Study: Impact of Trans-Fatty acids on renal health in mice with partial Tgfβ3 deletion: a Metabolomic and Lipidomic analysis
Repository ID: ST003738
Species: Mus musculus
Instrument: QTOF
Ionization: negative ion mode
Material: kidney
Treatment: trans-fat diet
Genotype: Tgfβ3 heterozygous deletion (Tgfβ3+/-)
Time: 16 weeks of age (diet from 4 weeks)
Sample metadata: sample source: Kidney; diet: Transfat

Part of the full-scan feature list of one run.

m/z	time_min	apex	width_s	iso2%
255.010	10.97	3.8e3	172	-
430.048	10.99	1.3e3	96	-
237.020	10.99	1.3e3	163	-
577.085	11.04	1.6e3	169	-
376.951	11.05	1.4e3	149	-
164.929	11.05	1.3e3	147	-
299.026	11.05	1.3e3	76	-
1022.663	11.09	2.5e3	12	-
799.140	11.09	1.8e3	208	-
403.048	11.10	1.3e3	157	-
865.502	11.14	3.6e3	18	23
940.568	11.14	1.1e3	13	-
773.142	11.14	9.7e2	160	-
846.501	11.15	3.1e3	15	-
1136.655	11.15	1.1e3	13	-
866.549	11.15	1.0e3	36	-
68.996	11.15	9.5e2	97	-
296.992	11.19	9.7e2	191	-
444.020	11.20	1.2e3	240	-
848.505	11.20	1.2e3	17	-
841.502	11.22	2.9e3	25	-
371.958	11.24	1.1e3	132	-
819.511	11.24	9.7e2	42	-
782.531	11.25	2.5e3	26	-
123.005	11.25	9.8e2	37	-
430.006	11.27	1.8e3	230	-
814.540	11.30	3.8e3	32	-
881.523	11.30	2.1e3	38	-
783.536	11.30	1.2e3	50	-
891.478	11.32	2.3e3	27	-
797.517	11.32	1.4e3	35	-
735.521	11.32	1.1e3	29	-
890.472	11.34	2.3e3	34	-
875.508	11.34	1.1e3	29	-
748.559	11.35	2.2e3	31	-
144.943	11.35	1.0e3	78	-
949.509	11.35	9.9e2	28	-
896.588	11.35	9.7e2	19	-
685.529	11.37	3.9e3	32	14
860.609	11.37	2.4e3	16	-
960.531	11.37	1.8e3	14	-
262.859	11.37	1.6e3	50	-
876.498	11.37	1.5e3	32	-
793.502	11.39	3.8e3	36	-
974.603	11.39	3.0e3	14	23
818.507	11.39	2.7e3	29	-
959.526	11.39	1.8e3	16	-
893.481	11.39	9.6e2	33	-
431.005	11.39	9.5e2	41	-
820.064	11.45	1.8e3	232	-
413.003	11.45	1.6e3	242	-
861.614	11.47	1.2e3	20	-
714.552	11.49	1.5e3	13	-
137.899	11.50	1.1e3	53	-
760.558	11.52	2.3e3	13	30
901.542	11.54	9.6e2	26	-
554.480	11.57	1.7e3	13	-
311.962	11.57	1.2e3	245	-
256.952	11.60	1.6e3	47	-
765.574	11.65	2.6e3	23	-
879.500	11.65	1.4e3	22	-
281.966	11.65	9.8e2	60	-
734.553	11.67	3.9e3	24	-
821.064	11.67	1.1e3	233	-
370.003	11.72	2.9e3	244	-
818.066	11.72	2.3e3	241	-
764.561	11.72	1.4e3	25	-
162.839	11.72	1.3e3	221	-
157.931	11.72	9.4e2	12	-
855.502	11.74	2.4e3	20	25
256.953	11.74	1.4e3	12	-
340.985	11.77	1.3e3	243	-
258.915	11.77	1.0e3	10	-
448.976	11.79	1.7e3	157	-
735.551	11.79	1.2e3	26	-
299.025	11.79	1.0e3	8	-
763.560	11.80	2.9e3	23	-
533.022	11.80	2.7e3	243	-
219.968	11.80	2.0e3	248	-
355.987	11.80	1.5e3	170	-
365.922	11.82	1.0e3	78	-
459.004	11.84	3.4e3	243	-
295.993	11.85	1.9e3	248	-
300.936	11.85	1.1e3	154	-
352.859	11.89	2.7e3	87	-
804.530	11.89	1.3e3	14	-
293.987	11.90	2.6e3	244	-
330.953	11.90	2.3e3	151	-
717.471	11.92	1.1e3	28	-
191.954	11.95	2.4e3	528	-
329.958	11.97	1.5e3	130	-
878.087	11.97	1.4e3	197	80
262.859	11.97	1.3e3	110	-
394.891	11.97	1.3e3	148	-
819.067	11.99	1.7e3	233	-
256.953	11.99	1.3e3	108	-
289.908	11.99	1.0e3	102	-
236.949	11.99	9.9e2	36	-
822.062	11.99	9.4e2	168	-
521.992	12.00	3.0e3	155	-
